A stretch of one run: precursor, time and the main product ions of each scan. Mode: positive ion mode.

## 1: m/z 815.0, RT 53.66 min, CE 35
720.8 2
619.1 4
617.0 6
534.0 10
533.0 3
531.9 14
457.7 5
455.6 6
441.0 10
440.0 67
439.2 20
438.0 100
346.1 10
345.1 2
344.0 14
342.0 3
244.1 2
242.1 8

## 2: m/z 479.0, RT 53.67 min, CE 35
455.6 8
439.0 13
438.0 100

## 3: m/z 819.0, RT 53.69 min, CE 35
621.1 4
619.1 6
537.0 5
536.0 14
535.0 4
533.9 16
532.1 3
459.5 5
457.6 5
444.0 14
443.0 14
442.0 91
441.1 26
439.9 100
439.2 9
438.0 19
348.0 13
347.1 3
346.0 17
344.0 5
244.1 7
242.2 6

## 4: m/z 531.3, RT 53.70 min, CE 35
314.9 4
298.1 13
297.1 100
295.2 5
234.3 2
233.2 24

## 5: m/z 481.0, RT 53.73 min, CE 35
457.7 8
456.9 4
441.0 20
439.9 100
439.1 18
438.0 11

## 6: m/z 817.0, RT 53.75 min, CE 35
720.8 2
619.1 6
617.0 3
536.0 5
534.9 3
534.0 15
532.0 7
457.6 6
455.6 3
443.1 4
442.0 31
441.0 16
440.0 100
439.2 18
438.0 52
348.0 4
347.0 2
346.0 16
344.0 11
342.0 2
244.2 3
242.2 8

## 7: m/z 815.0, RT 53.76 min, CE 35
621.1 3
619.1 5
618.1 2
617.1 4
534.0 14
533.0 6
532.0 14
457.5 5
456.2 2
455.3 3
442.1 21
441.1 10
440.0 100
439.2 19
438.0 84
347.9 3
347.1 2
346.0 14
344.0 13
341.9 3
244.2 4
242.1 7

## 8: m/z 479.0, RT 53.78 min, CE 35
455.7 7
455.0 2
438.9 17
437.9 100

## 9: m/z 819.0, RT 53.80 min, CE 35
722.8 3
621.1 4
619.1 5
536.9 2
536.0 11
535.0 3
534.0 12
459.6 4
458.9 2
457.6 5
444.0 9
443.0 11
442.0 77
441.1 17
440.0 100
438.1 18
348.1 11
347.1 2
346.1 15
344.1 6
244.2 5
242.2 6

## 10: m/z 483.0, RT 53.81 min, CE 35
459.5 9
458.5 4
457.5 9
443.0 16
442.0 96
441.0 31
440.0 100

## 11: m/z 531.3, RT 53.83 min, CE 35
314.6 6
298.2 14
297.1 100
295.1 7
234.2 4
233.2 24

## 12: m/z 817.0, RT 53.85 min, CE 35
722.6 3
620.0 3
619.2 4
617.1 3
535.8 5
534.0 18
532.2 6
459.7 3
458.9 3
457.8 4
456.0 3
443.0 3
442.0 44
441.0 19
440.0 100
439.3 12
437.9 35
347.9 7
346.0 13
344.0 5
244.2 6
242.1 5

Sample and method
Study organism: Lotus japonicus
Instrument: LTQ-FT (Thermo Fisher Scientific)
Sample: tissue: stem; organism: Lotus japonicus; ecotype: B-129
Study: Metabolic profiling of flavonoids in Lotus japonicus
